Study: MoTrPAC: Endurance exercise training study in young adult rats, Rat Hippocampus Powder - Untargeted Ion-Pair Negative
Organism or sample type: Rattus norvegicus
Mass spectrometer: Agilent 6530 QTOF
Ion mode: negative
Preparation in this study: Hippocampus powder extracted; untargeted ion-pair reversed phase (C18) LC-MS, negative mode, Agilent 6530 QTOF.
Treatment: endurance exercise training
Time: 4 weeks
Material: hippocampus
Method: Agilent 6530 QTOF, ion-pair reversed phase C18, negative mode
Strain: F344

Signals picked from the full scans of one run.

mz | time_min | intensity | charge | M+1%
207.015 | 9.69 | 3.7e3 | - | -
1045.053 | 9.69 | 3.5e3 | - | -
718.040 | 9.69 | 2.8e3 | - | -
672.018 | 9.69 | 1.9e3 | - | -
823.061 | 9.69 | 1.6e3 | - | -
138.971 | 9.69 | 1.4e3 | - | -
847.101 | 9.69 | 1.3e3 | - | -
939.104 | 9.69 | 1.0e3 | - | -
825.123 | 9.69 | 9.9e2 | - | -
526.994 | 9.71 | 3.0e3 | - | -
801.078 | 9.71 | 2.2e3 | 1 | 30
962.068 | 9.71 | 2.0e3 | 1 | 64
548.977 | 9.71 | 1.6e3 | - | -
950.989 | 9.71 | 1.4e3 | - | -
768.095 | 9.71 | 8.8e2 | - | -
504.077 | 9.72 | 3.8e3 | - | -
678.096 | 9.72 | 2.7e3 | 1 | 55
889.983 | 9.72 | 2.1e3 | - | -
628.010 | 9.72 | 1.6e3 | - | -
1118.250 | 9.72 | 1.0e3 | - | -
424.977 | 9.72 | 9.4e2 | - | -
146.966 | 9.74 | 1.7e3 | - | -
806.997 | 9.74 | 1.4e3 | - | -
487.971 | 9.74 | 1.1e3 | - | -
694.127 | 9.74 | 9.2e2 | - | -
649.993 | 9.74 | 9.0e2 | - | -
184.986 | 9.76 | 1.6e3 | - | -
1004.991 | 9.76 | 1.2e3 | - | -
984.386 | 9.76 | 1.0e3 | - | -
1185.091 | 9.77 | 3.8e3 | 1 | 43
764.050 | 9.77 | 3.7e3 | 1 | 42
61.989 | 9.77 | 3.5e3 | - | -
539.984 | 9.77 | 2.4e3 | - | -
561.968 | 9.77 | 1.9e3 | - | -
59.015 | 9.77 | 1.6e3 | - | -
369.277 | 9.77 | 1.3e3 | - | -
1146.064 | 9.77 | 1.3e3 | - | -
605.108 | 9.79 | 3.9e3 | - | -
959.986 | 9.79 | 2.7e3 | - | -
827.044 | 9.79 | 2.1e3 | 1 | 29
306.077 | 9.79 | 1.9e3 | - | -
357.089 | 9.79 | 1.1e3 | - | -
709.116 | 9.79 | 1.1e3 | - | -
849.027 | 9.79 | 1.0e3 | - | -
119.036 | 9.79 | 9.0e2 | - | -
938.001 | 9.81 | 1.9e3 | 1 | 33
882.035 | 9.82 | 3.1e3 | - | -
904.017 | 9.82 | 3.0e3 | - | -
1180.030 | 9.82 | 1.2e3 | - | -
925.999 | 9.82 | 1.1e3 | - | -
708.139 | 9.82 | 9.4e2 | - | -
806.048 | 9.84 | 3.8e3 | - | -
1146.046 | 9.84 | 2.8e3 | 1 | 70
768.100 | 9.84 | 2.2e3 | - | -
1102.082 | 9.84 | 1.7e3 | - | -
1129.121 | 9.84 | 1.7e3 | - | -
1068.120 | 9.84 | 1.6e3 | 1 | 49
1048.076 | 9.86 | 3.4e3 | 1 | 39
1104.046 | 9.86 | 2.6e3 | 1 | 48
798.937 | 9.86 | 2.5e3 | - | -
820.919 | 9.86 | 1.4e3 | - | -
1045.140 | 9.86 | 1.3e3 | - | -
266.958 | 9.86 | 1.1e3 | - | -
847.134 | 9.86 | 9.1e2 | - | -
885.967 | 9.87 | 3.7e3 | - | -
436.958 | 9.87 | 2.4e3 | - | -
1169.091 | 9.87 | 2.3e3 | 1 | 50
1135.108 | 9.87 | 2.3e3 | - | -
782.016 | 9.87 | 2.3e3 | 1 | 30
1042.061 | 9.87 | 1.4e3 | 1 | 49
907.953 | 9.87 | 1.4e3 | - | -
1084.929 | 9.87 | 1.2e3 | - | -
742.994 | 9.87 | 9.5e2 | - | -
360.975 | 9.87 | 9.4e2 | - | -
1062.947 | 9.89 | 3.2e3 | 1 | 29
1018.980 | 9.89 | 2.9e3 | 1 | 23
545.973 | 9.89 | 1.8e3 | - | -
973.002 | 9.89 | 1.1e3 | - | -
772.038 | 9.91 | 3.5e3 | - | -
720.011 | 9.91 | 3.1e3 | 1 | 23
912.075 | 9.91 | 2.5e3 | 1 | 28
641.205 | 9.91 | 2.1e3 | - | -
681.072 | 9.91 | 1.8e3 | - | -
934.055 | 9.91 | 8.8e2 | - | -
807.045 | 9.92 | 2.7e3 | 1 | 41
722.949 | 9.92 | 2.3e3 | - | -
532.982 | 9.92 | 2.1e3 | - | -
1143.972 | 9.92 | 2.0e3 | 1 | 32
905.963 | 9.92 | 1.9e3 | - | -
739.008 | 9.92 | 1.3e3 | - | -
1134.007 | 9.92 | 1.2e3 | - | -
594.063 | 9.92 | 1.1e3 | - | -
708.996 | 9.94 | 3.4e3 | 1 | 27
868.070 | 9.94 | 2.3e3 | - | -
1136.025 | 9.94 | 1.8e3 | - | -
441.041 | 9.94 | 1.8e3 | - | -
803.972 | 9.94 | 1.8e3 | - | -
826.036 | 9.94 | 1.7e3 | - | -
773.082 | 9.94 | 1.7e3 | - | -
1171.969 | 9.94 | 1.7e3 | - | -
612.012 | 9.94 | 1.2e3 | - | -
951.139 | 9.94 | 1.0e3 | - | -
348.086 | 9.94 | 9.9e2 | - | -
999.229 | 9.94 | 9.3e2 | - | -
890.050 | 9.94 | 8.8e2 | - | -
1088.003 | 9.96 | 3.5e3 | 1 | 29
693.001 | 9.96 | 3.2e3 | 1 | 23
1158.006 | 9.96 | 3.1e3 | 1 | 26
869.048 | 9.96 | 3.0e3 | 1 | 27
818.011 | 9.96 | 2.7e3 | 1 | 41
530.008 | 9.96 | 2.1e3 | - | -
1120.028 | 9.96 | 1.9e3 | - | -
1021.087 | 9.96 | 1.8e3 | - | -
368.999 | 9.96 | 1.7e3 | - | -
730.978 | 9.96 | 1.6e3 | - | -
831.963 | 9.96 | 1.6e3 | - | -
1022.951 | 9.96 | 1.5e3 | - | -
682.958 | 9.96 | 1.5e3 | - | -
1179.989 | 9.96 | 1.4e3 | - | -
893.898 | 9.96 | 1.4e3 | - | -
803.015 | 9.96 | 9.6e2 | - | -
825.951 | 9.96 | 9.0e2 | - | -
1097.985 | 9.96 | 8.9e2 | - | -
526.970 | 9.96 | 8.9e2 | - | -
769.989 | 9.97 | 3.8e3 | 1 | 19
1109.985 | 9.97 | 3.7e3 | - | -
670.962 | 9.97 | 1.8e3 | - | -
918.996 | 9.97 | 1.7e3 | - | -
1163.993 | 9.97 | 9.8e2 | - | -
1070.000 | 9.97 | 9.2e2 | - | -
690.986 | 9.97 | 9.1e2 | - | -
1197.018 | 9.99 | 3.2e3 | 1 | 46
1142.010 | 9.99 | 2.1e3 | 1 | 58
674.988 | 9.99 | 1.5e3 | - | -
1131.968 | 9.99 | 1.4e3 | - | -
1102.015 | 9.99 | 1.1e3 | - | -
552.998 | 9.99 | 1.1e3 | - | -
714.982 | 9.99 | 9.7e2 | - | -
1112.012 | 9.99 | 9.7e2 | - | -
978.931 | 9.99 | 9.6e2 | 1 | 77
1038.175 | 9.99 | 9.3e2 | - | -
662.011 | 10.01 | 3.0e3 | - | -
405.028 | 10.01 | 2.3e3 | - | -
802.016 | 10.01 | 1.8e3 | - | -
518.085 | 10.01 | 1.8e3 | - | -
791.971 | 10.01 | 1.6e3 | - | -
673.971 | 10.01 | 1.4e3 | - | -
674.084 | 10.01 | 1.4e3 | - | -
823.999 | 10.01 | 1.2e3 | - | -
813.953 | 10.01 | 1.1e3 | - | -
945.114 | 10.01 | 9.6e2 | - | -
1123.998 | 10.01 | 9.2e2 | - | -
655.999 | 10.01 | 9.0e2 | - | -
485.101 | 10.02 | 1.8e3 | - | -
353.004 | 10.02 | 1.4e3 | - | -
683.993 | 10.02 | 1.3e3 | - | -
891.024 | 10.02 | 1.2e3 | - | -
919.997 | 10.02 | 1.0e3 | - | -
695.951 | 10.02 | 1.0e3 | - | -
540.063 | 10.02 | 9.7e2 | - | -
513.003 | 10.02 | 8.8e2 | - | -
683.215 | 10.04 | 1.1e3 | 1 | 41
662.157 | 10.07 | 2.7e3 | 1 | 33
604.107 | 10.07 | 1.4e3 | 1 | 38
720.143 | 10.09 | 1.3e3 | 1 | 48
916.212 | 10.09 | 1.2e3 | 1 | 48
617.960 | 10.14 | 9.4e2 | - | -
700.968 | 10.19 | 2.0e3 | - | -
722.947 | 10.19 | 1.4e3 | - | -
766.108 | 10.19 | 1.2e3 | - | -
889.948 | 10.19 | 9.1e2 | - | -
664.115 | 10.19 | 9.0e2 | - | -
678.985 | 10.21 | 3.4e3 | 1 | 16
404.132 | 10.21 | 3.4e3 | - | -
338.989 | 10.21 | 1.5e3 | - | -
390.116 | 10.21 | 1.2e3 | - | -
426.112 | 10.21 | 1.1e3 | - | -
867.967 | 10.21 | 1.1e3 | - | -
744.127 | 10.21 | 1.0e3 | - | -
744.927 | 10.21 | 9.9e2 | - | -
455.095 | 10.22 | 9.8e2 | - | -
360.971 | 10.22 | 9.6e2 | - | -
689.023 | 10.22 | 9.4e2 | - | -
740.189 | 10.24 | 3.7e3 | 1 | 29
762.169 | 10.24 | 1.4e3 | - | -
217.066 | 10.26 | 4.0e3 | - | -
435.139 | 10.26 | 1.7e3 | - | -
726.171 | 10.26 | 1.5e3 | - | -
457.120 | 10.26 | 1.5e3 | - | -
387.024 | 10.26 | 1.2e3 | - | -
463.075 | 10.26 | 9.5e2 | - | -
299.068 | 10.27 | 1.6e3 | - | -
466.050 | 10.27 | 1.2e3 | - | -
469.027 | 10.27 | 9.2e2 | - | -
762.080 | 10.27 | 9.1e2 | - | -
302.044 | 10.29 | 1.9e3 | - | -
444.070 | 10.29 | 1.7e3 | - | -
130.945 | 10.29 | 1.0e3 | - | -
909.377 | 10.32 | 2.7e3 | 1 | 46
527.971 | 10.34 | 1.5e3 | - | -
